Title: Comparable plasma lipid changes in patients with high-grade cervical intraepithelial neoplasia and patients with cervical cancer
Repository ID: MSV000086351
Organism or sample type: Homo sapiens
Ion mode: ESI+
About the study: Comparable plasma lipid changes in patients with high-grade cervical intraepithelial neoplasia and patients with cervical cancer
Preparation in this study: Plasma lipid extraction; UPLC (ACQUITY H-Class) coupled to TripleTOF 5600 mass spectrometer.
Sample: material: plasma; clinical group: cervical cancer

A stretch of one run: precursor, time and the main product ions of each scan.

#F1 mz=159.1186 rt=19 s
159.1167 ... 0.08; 99.9804 ... 0.08; 98.9840 ... 0.31; 98.9798 ... 0.83; 98.9770 ... 0.92; 98.9728 ... 1.00; 98.9363 ... 0.09; 54.9860 ... 0.08

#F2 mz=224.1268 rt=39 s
224.1281 ... 1.00; 207.1555 ... 0.10; 165.1049 ... 0.05; 165.0559 ... 0.10; 165.0469 ... 0.05; 149.0182 ... 0.05; 140.0573 ... 0.05; 140.0255 ... 0.05; 139.0142 ... 0.05; 123.0521 ... 0.05; 121.0619 ... 0.05; 93.0716 ... 0.05; 84.0801 ... 0.05; 79.0531 ... 0.05; 77.0373 ... 0.05

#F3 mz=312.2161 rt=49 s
312.2198 ... 1.00; 312.2148 ... 0.75; 295.2676 ... 0.25; 263.2343 ... 0.25; 245.2282 ... 0.19; 245.2171 ... 0.12; 225.1806 ... 0.12; 177.1632 ... 0.12; 167.1408 ... 0.12

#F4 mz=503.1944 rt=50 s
503.1958 ... 1.00; 503.1895 ... 0.55; 458.9333 ... 0.04; 458.9030 ... 0.04; 458.8213 ... 0.04; 440.8751 ... 0.04; 420.9703 ... 0.09; 414.9910 ... 0.04; 414.9679 ... 0.04; 59.0722 ... 0.09; 59.0646 ... 0.14

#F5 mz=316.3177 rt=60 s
316.3176 ... 1.00; 299.2946 ... 0.53; 299.2824 ... 0.38; 256.9569 ... 0.15

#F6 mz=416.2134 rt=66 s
416.2096 ... 1.00; 178.0351 ... 0.33; 59.0580 ... 0.16

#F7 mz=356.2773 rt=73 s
339.3373 ... 0.61; 297.1983 ... 0.39; 249.1822 ... 1.00; 74.0981 ... 0.39; 59.0688 ... 0.20

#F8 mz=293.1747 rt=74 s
293.1783 ... 0.31; 293.1734 ... 1.00; 248.9480 ... 0.13; 237.1142 ... 0.26; 237.1099 ... 0.19; 237.1012 ... 0.13

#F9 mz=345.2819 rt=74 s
345.2869 ... 0.85; 345.2790 ... 1.00; 328.2124 ... 0.15; 328.2047 ... 0.25; 328.1970 ... 0.15; 328.0844 ... 0.15; 328.0665 ... 0.20; 262.9843 ... 0.10; 226.2142 ... 0.20; 85.0335 ... 0.10

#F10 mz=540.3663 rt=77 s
540.3683 ... 1.00; 540.3617 ... 1.00; 86.1026 ... 0.04

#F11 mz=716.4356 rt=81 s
716.4451 ... 0.88; 716.4338 ... 1.00; 699.4047 ... 0.12; 672.8151 ... 0.12; 654.8687 ... 0.12; 654.8217 ... 0.12; 486.7939 ... 0.05

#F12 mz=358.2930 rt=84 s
358.2930 ... 1.00; 358.2877 ... 0.65; 348.2524 ... 0.05; 343.7609 ... 0.05; 341.3107 ... 0.05; 341.1046 ... 0.20; 341.0967 ... 0.30; 341.0889 ... 0.35; 341.0811 ... 0.10; 281.2404 ... 0.10; 256.9612 ... 0.10; 59.0600 ... 0.05
